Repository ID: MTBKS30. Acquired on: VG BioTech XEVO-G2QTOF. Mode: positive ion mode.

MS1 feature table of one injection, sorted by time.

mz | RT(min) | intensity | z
141.091 | 3.31 | 1.4e2 | -
175.088 | 3.31 | 1.4e2 | -
153.127 | 3.31 | 1.3e2 | -
184.984 | 3.31 | 1.3e2 | -
356.100 | 3.32 | 2.5e2 | -
517.142 | 3.32 | 2.3e2 | -
251.134 | 3.32 | 1.9e2 | -
140.073 | 3.32 | 1.5e2 | -
595.171 | 3.33 | 4.3e2 | 1
479.152 | 3.33 | 2.4e2 | -
113.963 | 3.33 | 2.3e2 | -
133.065 | 3.33 | 1.3e2 | -
474.169 | 3.33 | 2.3e2 | -
746.179 | 3.33 | 1.8e2 | 1
197.119 | 3.33 | 1.6e2 | -
227.129 | 3.33 | 1.2e2 | -
425.086 | 3.34 | 2.2e2 | -
209.115 | 3.34 | 1.4e2 | -
492.188 | 3.35 | 2.3e2 | -
517.134 | 3.35 | 2.2e2 | -
199.987 | 3.35 | 1.7e2 | -
167.107 | 3.36 | 2.1e2 | -
175.146 | 3.36 | 1.6e2 | -
469.644 | 3.36 | 1.5e2 | -
399.633 | 3.36 | 1.3e2 | -
153.092 | 3.36 | 1.2e2 | -
186.959 | 3.37 | 2.4e2 | -
148.060 | 3.37 | 1.9e2 | -
153.088 | 3.37 | 1.4e2 | -
128.953 | 3.38 | 3.2e2 | -
705.166 | 3.38 | 2.0e2 | -
173.134 | 3.38 | 1.8e2 | -
709.193 | 3.38 | 4.1e2 | 1
763.127 | 3.38 | 2.4e2 | -
270.003 | 3.38 | 1.9e2 | -
425.068 | 3.38 | 1.2e2 | -
139.039 | 3.40 | 3.8e2 | -
761.094 | 3.40 | 3.4e2 | -
470.233 | 3.40 | 2.2e2 | -
182.987 | 3.40 | 2.1e2 | -
647.204 | 3.40 | 1.8e2 | -
337.086 | 3.40 | 1.4e2 | -
188.958 | 3.40 | 1.3e2 | -
307.087 | 3.40 | 1.2e2 | -
129.054 | 3.43 | 3.6e2 | -
157.050 | 3.43 | 3.4e2 | -
515.121 | 3.43 | 3.2e2 | -
730.184 | 3.43 | 3.2e2 | 1
238.056 | 3.43 | 3.0e2 | -
111.044 | 3.43 | 2.8e2 | -
175.062 | 3.43 | 2.4e2 | -
169.975 | 3.43 | 2.3e2 | -
470.647 | 3.44 | 1.9e2 | -
130.005 | 3.44 | 1.2e2 | -
141.961 | 3.46 | 1.9e2 | -
707.174 | 3.47 | 3.2e2 | -
517.125 | 3.47 | 2.1e2 | -
199.988 | 3.47 | 1.9e2 | -
119.086 | 3.47 | 1.6e2 | -
140.106 | 3.47 | 1.6e2 | -
137.098 | 3.47 | 1.5e2 | -
165.128 | 3.48 | 3.8e2 | -
113.060 | 3.48 | 3.5e2 | -
179.143 | 3.48 | 3.3e2 | -
393.053 | 3.48 | 3.1e2 | -
441.131 | 3.48 | 1.8e2 | -
484.210 | 3.48 | 1.6e2 | -
611.179 | 3.48 | 1.3e2 | -
325.069 | 3.49 | 3.8e2 | -
123.080 | 3.49 | 3.7e2 | -
440.113 | 3.49 | 3.5e2 | -
95.086 | 3.49 | 2.9e2 | -
421.144 | 3.49 | 2.8e2 | -
121.102 | 3.49 | 1.6e2 | -
191.144 | 3.50 | 3.1e2 | -
147.930 | 3.50 | 2.0e2 | -
126.091 | 3.50 | 2.0e2 | -
571.181 | 3.50 | 1.3e2 | -
421.155 | 3.51 | 2.2e2 | -
234.094 | 3.51 | 1.3e2 | -
159.962 | 3.51 | 1.3e2 | -
127.041 | 3.51 | 1.2e2 | -
215.072 | 3.52 | 3.2e2 | -
709.208 | 3.52 | 2.4e2 | -
596.162 | 3.52 | 1.6e2 | -
273.076 | 3.53 | 2.2e2 | -
645.143 | 3.53 | 2.1e2 | -
139.110 | 3.53 | 1.4e2 | -
433.104 | 3.53 | 1.2e2 | -
149.928 | 3.56 | 1.2e2 | -
181.050 | 3.57 | 2.5e2 | -
183.100 | 3.57 | 1.7e2 | -
359.170 | 3.58 | 2.6e2 | -
627.145 | 3.58 | 2.2e2 | -
312.125 | 3.58 | 2.2e2 | -
112.017 | 3.58 | 1.7e2 | -
627.176 | 3.58 | 1.6e2 | -
400.215 | 3.58 | 1.4e2 | -
207.066 | 3.59 | 3.4e2 | -
175.151 | 3.59 | 2.8e2 | -
